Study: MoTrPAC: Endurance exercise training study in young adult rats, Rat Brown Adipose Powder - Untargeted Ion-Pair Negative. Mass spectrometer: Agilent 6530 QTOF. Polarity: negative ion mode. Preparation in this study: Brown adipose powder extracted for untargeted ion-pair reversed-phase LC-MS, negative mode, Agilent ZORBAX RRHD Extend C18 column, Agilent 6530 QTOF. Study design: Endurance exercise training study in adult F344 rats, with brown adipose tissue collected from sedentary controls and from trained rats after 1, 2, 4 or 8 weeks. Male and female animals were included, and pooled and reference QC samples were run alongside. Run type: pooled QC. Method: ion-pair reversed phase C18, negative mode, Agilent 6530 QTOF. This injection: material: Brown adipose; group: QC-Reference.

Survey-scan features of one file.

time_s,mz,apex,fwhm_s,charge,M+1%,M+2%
406,422.953,2.7e3,4,-,-,-
406,429.012,2.5e3,6,-,-,-
406,290.965,2.3e3,4,-,-,-
406,399.980,2.2e3,7,-,-,-
406,574.950,1.9e3,7,-,-,-
407,395.004,7.2e3,5,-,-,-
407,379.042,7.0e3,7,-,-,-
407,477.007,5.0e3,8,-,-,-
407,401.021,4.7e3,12,-,-,-
407,352.956,3.6e3,7,-,-,-
407,402.972,3.2e3,9,-,-,-
407,603.031,3.1e3,11,-,-,-
407,319.018,3.1e3,6,-,-,-
407,368.153,2.9e3,23,-,-,-
407,270.932,2.9e3,6,-,-,-
407,436.952,2.6e3,13,-,-,-
407,494.044,2.3e3,5,-,-,-
407,358.006,2.2e3,10,-,-,-
407,539.008,2.1e3,10,-,-,-
407,164.889,2.1e3,16,-,-,-
407,354.955,2.1e3,6,-,-,-
408,439.029,7.8e3,4,-,-,-
408,385.021,7.0e3,18,-,-,-
408,382.988,6.8e3,19,-,-,-
408,215.053,6.8e3,7,-,-,-
408,376.976,4.7e3,13,-,-,-
408,373.032,4.5e3,6,-,-,-
408,320.967,4.3e3,13,-,-,-
408,354.995,4.1e3,7,-,-,-
408,503.004,3.6e3,9,-,-,-
408,455.040,3.2e3,13,-,-,-
408,521.034,3.2e3,10,-,-,-
408,461.007,2.9e3,8,-,-,-
408,496.988,2.4e3,6,-,-,-
408,478.983,2.3e3,6,-,-,-
408,278.920,2.1e3,10,-,-,-
408,579.037,2.0e3,5,-,-,-
408,610.988,1.9e3,8,-,-,-
409,543.082,8.1e3,5,-,-,-
409,445.045,8.1e3,5,-,-,-
409,511.048,6.9e3,9,1,32,-
409,565.057,6.9e3,5,-,-,-
409,426.078,6.8e3,8,1,22,-
409,284.989,6.0e3,6,-,-,-
409,267.046,5.6e3,8,-,-,-
409,549.028,5.4e3,16,-,-,-
409,549.091,5.0e3,4,-,-,-
409,583.031,4.3e3,6,-,-,-
409,330.979,3.9e3,6,-,-,-
409,553.039,3.8e3,6,-,-,-
409,405.028,3.7e3,5,-,-,-
409,366.992,3.3e3,8,-,-,-
409,631.042,3.0e3,5,-,-,-
409,222.998,2.8e3,9,-,-,-
409,281.010,2.6e3,5,-,-,-
409,322.963,2.6e3,4,-,-,-
409,552.104,2.6e3,6,-,-,-
409,647.061,2.3e3,4,-,-,-
409,519.056,2.1e3,10,-,-,-
409,384.917,2.1e3,10,-,-,-
409,589.074,2.1e3,16,-,-,-
409,609.049,2.0e3,10,-,-,-
409,611.042,1.9e3,10,-,-,-
410,683.142,7.6e3,5,-,-,-
410,519.104,5.7e3,6,-,-,-
410,287.028,5.6e3,6,-,-,-
410,413.058,5.6e3,5,-,-,-
410,323.028,5.5e3,5,-,-,-
410,551.094,5.1e3,4,-,-,-
410,434.349,5.0e3,4,-,-,-
410,555.072,5.0e3,6,-,-,-
410,451.052,4.9e3,7,-,-,-
410,551.055,4.9e3,4,-,-,-
410,639.116,4.9e3,5,-,-,-
410,461.095,4.8e3,6,-,-,-
410,446.997,4.7e3,10,-,-,-
410,174.992,4.5e3,9,-,-,-
410,745.141,4.4e3,4,-,-,-
410,487.011,4.4e3,7,-,-,-
410,677.124,4.2e3,4,-,-,-
410,302.984,4.0e3,7,-,-,-
410,593.054,3.9e3,11,-,-,-
410,335.065,3.7e3,5,-,-,-
410,641.092,3.7e3,5,-,-,-
410,242.959,3.7e3,10,-,-,-
410,719.108,3.6e3,4,-,-,-
410,409.042,3.6e3,7,-,-,-
410,162.996,3.6e3,7,-,-,-
410,657.068,3.5e3,4,-,-,-
410,489.002,3.5e3,9,-,-,-
410,597.066,3.5e3,6,-,-,-
410,569.011,3.4e3,6,-,-,-
410,539.084,3.3e3,5,-,-,-
410,725.127,3.1e3,4,-,-,-
410,569.069,3.1e3,6,-,-,-
410,201.009,3.1e3,7,-,-,-
410,341.083,3.0e3,4,-,-,-
410,633.101,2.9e3,5,-,-,-
410,256.973,2.8e3,6,-,-,-
410,1024.042,2.8e3,4,-,-,-
410,419.020,2.8e3,9,-,-,-
410,535.067,2.8e3,5,-,-,-
410,398.254,2.8e3,4,-,-,-
410,617.057,2.6e3,5,-,-,-
410,375.018,2.5e3,4,-,-,-
410,393.029,2.4e3,4,-,-,-
410,289.026,1.9e3,10,-,-,-
411,427.013,6.9e3,8,-,-,-
411,563.130,6.0e3,4,-,-,-
411,489.042,5.6e3,6,-,-,-
411,507.037,4.2e3,6,-,-,-
411,701.113,4.2e3,4,-,-,-
411,251.050,3.9e3,6,-,-,-
411,637.078,3.9e3,6,-,-,-
411,448.994,3.6e3,8,-,-,-
411,507.068,3.6e3,5,-,-,-
411,599.095,3.5e3,4,-,-,-
411,496.080,3.1e3,4,-,-,-
411,384.983,3.0e3,10,-,-,-
411,415.055,2.9e3,4,-,-,-
411,194.936,2.8e3,13,-,-,-
411,506.980,2.5e3,10,-,-,-
411,291.040,2.2e3,15,-,-,-
412,429.045,6.2e3,8,-,-,-
412,315.070,3.9e3,4,-,-,-
412,420.998,2.7e3,7,-,-,-
413,467.023,7.9e3,16,1,29,-
413,454.087,5.9e3,4,-,-,-
413,448.070,5.4e3,5,-,-,-
413,543.008,3.4e3,6,-,-,-
413,188.018,2.8e3,11,-,-,-
413,138.875,1.9e3,5,-,-,-
413,476.072,1.9e3,7,-,-,-
414,160.843,7.6e3,5,-,-,-
414,182.825,5.4e3,5,-,-,-
414,162.841,4.6e3,5,-,-,-
414,635.142,4.4e3,5,-,-,-
414,163.897,4.2e3,7,-,-,-
414,409.983,4.1e3,5,-,-,-
414,1001.920,3.6e3,5,-,-,-
414,999.921,3.6e3,5,-,-,-
414,530.072,3.1e3,5,-,-,-
414,184.823,3.1e3,4,-,-,-
414,607.134,2.9e3,4,-,-,-
414,326.984,1.9e3,31,-,-,-
415,404.044,7.8e3,7,-,-,-
415,100.934,7.1e3,37,-,-,-
415,350.042,5.8e3,7,-,-,-
415,410.062,5.6e3,7,-,-,-
415,426.032,4.8e3,8,-,-,-
415,486.046,4.7e3,7,-,-,-
415,406.005,3.5e3,7,-,-,-
415,386.015,3.4e3,7,-,-,-
415,361.998,2.9e3,6,-,-,-
415,133.924,2.5e3,18,-,-,-
415,141.915,2.2e3,5,-,-,-
415,143.913,2.1e3,5,-,-,-
415,403.958,2.0e3,11,-,-,-
415,514.048,2.0e3,4,-,-,-
416,382.051,5.8e3,10,-,-,-
416,165.895,5.2e3,6,-,-,-
416,432.044,3.0e3,7,-,-,-
416,429.018,2.9e3,4,-,-,-
416,508.030,2.8e3,7,-,-,-
416,401.960,2.2e3,5,-,-,-
417,526.172,2.8e3,7,-,-,-
417,458.035,1.9e3,6,-,-,-
419,518.953,4.4e3,26,-,-,-
419,288.121,2.0e3,6,-,-,-
419,368.920,1.9e3,9,-,-,-
420,276.943,5.2e3,20,-,-,-
420,510.936,3.0e3,5,-,-,-
420,212.924,2.2e3,15,-,-,-
420,700.926,1.9e3,15,-,-,-
420,388.031,1.9e3,13,-,-,-
421,400.979,7.1e3,28,-,-,-
421,476.956,2.9e3,7,-,-,-
421,306.025,2.4e3,27,-,-,-
421,446.096,2.0e3,5,-,-,-
422,416.981,8.2e3,26,-,-,-
422,235.979,2.6e3,27,-,-,-
422,366.995,2.4e3,6,-,-,-
422,519.933,2.2e3,7,-,-,-
422,378.909,2.1e3,12,-,-,-
423,474.968,6.4e3,55,-,-,-
423,424.001,3.8e3,35,-,-,-
423,506.003,3.4e3,37,-,-,-
423,662.989,3.0e3,35,-,-,-
423,484.977,2.7e3,4,-,-,-
423,350.110,2.3e3,6,-,-,-
423,438.967,2.0e3,5,-,-,-
423,263.012,1.9e3,15,-,-,-
424,176.989,7.3e3,23,-,-,-
424,347.012,6.6e3,25,-,-,-
424,358.952,5.1e3,25,-,-,-
424,192.960,3.3e3,11,-,-,-
424,352.948,3.1e3,22,-,-,-
424,301.982,3.0e3,16,-,-,-
424,456.937,2.8e3,24,-,-,-
424,242.965,2.4e3,11,-,-,-
424,618.920,2.0e3,18,-,-,-
425,587.004,7.9e3,17,-,-,-
425,516.956,7.9e3,25,1,33,-
425,440.968,7.2e3,26,1,19,-
425,434.952,6.3e3,25,1,25,50
425,258.992,5.2e3,25,-,-,-
425,556.970,4.9e3,56,1,24,-
425,334.979,4.8e3,26,-,-,-
425,311.016,3.3e3,11,-,-,-
425,640.949,3.0e3,17,-,-,-
425,408.986,3.0e3,18,-,-,-
425,458.970,2.6e3,15,-,-,-
425,229.013,2.6e3,6,-,-,-
425,210.930,2.6e3,24,-,-,-
425,492.938,2.6e3,13,-,-,-
425,194.959,2.4e3,19,-,-,-
425,704.976,2.2e3,23,-,-,-
425,356.967,2.1e3,22,-,-,-
425,332.998,2.1e3,8,-,-,-
425,634.929,2.0e3,4,-,-,-
425,452.928,2.0e3,20,-,-,-
425,446.966,2.0e3,14,-,-,-
425,412.932,1.9e3,25,-,-,-
425,247.016,1.9e3,14,-,-,-
426,598.958,5.0e3,36,-,-,-
426,562.984,4.3e3,23,-,-,-
426,282.958,3.5e3,31,-,-,-
426,604.971,3.4e3,32,-,-,-
426,368.154,3.2e3,18,-,-,-
426,296.901,2.7e3,22,-,-,-
426,534.924,2.6e3,18,-,-,-
426,494.933,2.6e3,38,-,-,-
426,574.952,2.5e3,7,-,-,-
426,606.971,2.1e3,18,-,-,-
426,722.945,2.1e3,14,-,-,-
426,710.994,2.0e3,33,-,-,-
426,682.950,2.0e3,16,-,-,-
426,658.927,2.0e3,8,-,-,-
427,540.971,4.8e3,26,-,-,-
427,382.013,4.2e3,37,-,-,-
427,511.018,4.1e3,16,-,-,-
427,1051.946,3.5e3,26,-,-,-
427,490.988,3.1e3,19,-,-,-
427,669.005,2.9e3,15,-,-,-
427,438.974,2.6e3,10,-,-,-
427,501.959,2.3e3,14,-,-,-
427,494.927,2.2e3,14,-,-,-
427,564.974,2.1e3,13,-,-,-
427,364.962,2.1e3,19,-,-,-
427,483.963,2.1e3,15,-,-,-
427,368.924,2.1e3,20,-,-,-
427,376.923,2.0e3,16,-,-,-
427,450.922,2.0e3,13,-,-,-
427,698.932,1.9e3,10,-,-,-
428,580.987,7.8e3,35,1,20,-
428,482.983,5.7e3,36,-,-,-
428,622.973,4.7e3,23,1,35,-
428,628.991,3.3e3,16,-,-,-
428,600.954,3.3e3,26,-,-,-
428,558.954,3.0e3,22,-,-,-
428,589.978,2.4e3,31,-,-,-
429,664.963,2.5e3,29,-,-,-
429,500.964,2.1e3,8,-,-,-
429,502.954,2.0e3,16,-,-,-
430,218.007,5.1e3,39,-,-,-
430,576.934,2.8e3,26,-,-,-
431,394.962,2.8e3,27,-,-,-
431,232.870,2.3e3,30,-,-,-
432,401.962,2.0e3,14,-,-,-
433,726.042,8.0e3,7,1,22,-
433,576.031,7.6e3,6,1,32,47
433,782.059,4.2e3,7,-,-,-
433,673.093,3.5e3,5,2,57,-
433,766.086,3.1e3,7,-,-,-
433,800.024,2.9e3,6,-,-,-
433,778.037,2.8e3,5,-,-,-
433,121.945,2.7e3,15,-,-,-
433,655.997,2.4e3,7,-,-,-
433,468.131,2.0e3,6,-,-,-
434,119.948,6.6e3,11,-,-,-
434,698.078,6.5e3,7,1,30,47
434,802.030,5.5e3,7,1,36,-
434,954.615,5.0e3,5,-,-,-
434,601.079,4.6e3,7,-,-,-
434,638.024,4.5e3,7,-,-,-
434,1012.629,3.7e3,5,-,-,-
434,820.090,3.4e3,7,-,-,-
434,603.044,3.0e3,7,-,-,-
434,826.108,2.3e3,7,-,-,-
434,1023.621,2.3e3,5,-,-,-
434,842.072,2.3e3,6,-,-,-
434,718.020,2.1e3,7,-,-,-
434,924.074,2.0e3,6,-,-,-
434,816.032,2.0e3,6,-,-,-
434,808.043,1.9e3,6,-,-,-
435,392.967,5.8e3,55,1,24,-
435,804.044,1.9e3,6,-,-,-
435,212.946,1.9e3,33,-,-,-
436,476.961,3.5e3,15,-,-,-
436,114.935,2.4e3,16,-,-,-
436,484.972,2.1e3,8,-,-,-
436,458.929,2.0e3,6,-,-,-
436,416.934,1.9e3,6,-,-,-
436,201.026,1.9e3,37,-,-,-
436,219.006,1.9e3,27,-,-,-
437,318.979,4.8e3,15,-,-,-
437,192.962,2.6e3,5,-,-,-
437,179.964,2.4e3,16,-,-,-
437,592.939,2.4e3,19,-,-,-
437,446.963,2.3e3,15,-,-,-
437,682.958,2.3e3,14,-,-,-
437,284.992,2.0e3,37,-,-,-
437,376.926,2.0e3,18,-,-,-
437,564.980,1.9e3,6,-,-,-
437,158.942,1.9e3,10,-,-,-
438,680.961,3.3e3,25,-,-,-
438,277.182,2.5e3,38,-,-,-
438,366.998,2.3e3,42,-,-,-
438,492.955,2.1e3,7,-,-,-
439,501.959,3.5e3,12,-,-,-
439,510.942,2.6e3,24,-,-,-
439,519.934,2.5e3,8,-,-,-
439,477.949,2.2e3,6,-,-,-
440,319.955,3.5e3,33,-,-,-
440,376.209,1.9e3,8,-,-,-
441,343.970,5.0e3,12,-,-,-
441,507.976,4.9e3,14,-,-,-
441,222.953,4.7e3,8,-,-,-
441,237.952,4.1e3,14,-,-,-
441,225.928,3.0e3,4,-,-,-
441,239.946,2.2e3,8,-,-,-
442,301.983,4.7e3,12,-,-,-
442,419.956,2.4e3,17,-,-,-
443,322.045,6.3e3,8,-,-,-
443,383.985,5.6e3,12,-,-,-
443,390.001,3.3e3,13,-,-,-
443,583.963,2.4e3,12,-,-,-
443,472.004,2.0e3,11,-,-,-
444,425.973,6.4e3,12,-,-,-
444,465.987,3.4e3,15,-,-,-
444,201.907,2.6e3,36,-,-,-
444,543.950,2.2e3,10,-,-,-
444,525.951,2.1e3,11,-,-,-
445,429.015,3.8e3,7,-,-,-
445,476.966,3.0e3,17,-,-,-
445,407.020,2.2e3,11,-,-,-
445,144.046,2.2e3,5,-,-,-
445,370.934,2.1e3,27,-,-,-
445,345.014,2.0e3,10,-,-,-
445,425.034,2.0e3,11,-,-,-
446,458.965,3.2e3,9,-,-,-
446,669.005,2.3e3,15,-,-,-
446,593.019,2.3e3,55,-,-,-
447,450.993,6.0e3,14,-,-,-
447,368.990,4.5e3,13,-,-,-
447,497.022,3.3e3,8,-,-,-
447,382.987,3.0e3,8,-,-,-
447,574.963,2.8e3,21,-,-,-
447,558.962,2.7e3,7,-,-,-
447,592.945,2.1e3,8,-,-,-
447,417.992,2.1e3,14,-,-,-
447,582.959,2.0e3,16,-,-,-
447,626.946,1.9e3,18,-,-,-
448,491.003,5.0e3,13,-,-,-
448,614.994,2.7e3,14,-,-,-
448,576.943,2.3e3,8,-,-,-
448,220.996,2.2e3,9,-,-,-
448,550.964,2.0e3,8,-,-,-
448,470.914,1.9e3,4,-,-,-
449,526.976,3.5e3,16,-,-,-
449,544.951,2.9e3,8,-,-,-
449,190.994,2.8e3,5,-,-,-
449,608.975,2.6e3,20,-,-,-
449,144.969,2.2e3,6,-,-,-
449,578.946,1.9e3,4,-,-,-
450,584.962,2.6e3,12,-,-,-
450,444.977,2.4e3,18,-,-,-
450,427.976,2.0e3,9,-,-,-
451,425.001,7.4e3,8,-,-,-
451,342.997,7.2e3,7,-,-,-
451,442.974,6.8e3,9,-,-,-
451,524.976,6.0e3,5,-,-,-
451,185.007,5.5e3,7,-,-,-
451,507.002,4.6e3,8,-,-,-
451,431.012,4.5e3,6,-,-,-
451,349.015,4.3e3,6,-,-,-
451,384.985,4.0e3,12,-,-,-
451,115.998,3.9e3,7,-,-,-
451,271.013,3.7e3,7,-,-,-
451,157.014,3.5e3,4,-,-,-
451,421.001,3.4e3,5,-,-,-
451,494.981,2.8e3,8,-,-,-
451,642.947,2.5e3,7,-,-,-
451,513.016,2.3e3,10,-,-,-
451,202.951,2.1e3,8,-,-,-
451,700.975,1.9e3,6,-,-,-
451,75.010,1.9e3,5,-,-,-
451,295.006,1.9e3,9,-,-,-
452,113.024,7.5e3,7,-,-,-
452,448.997,6.0e3,4,-,-,-
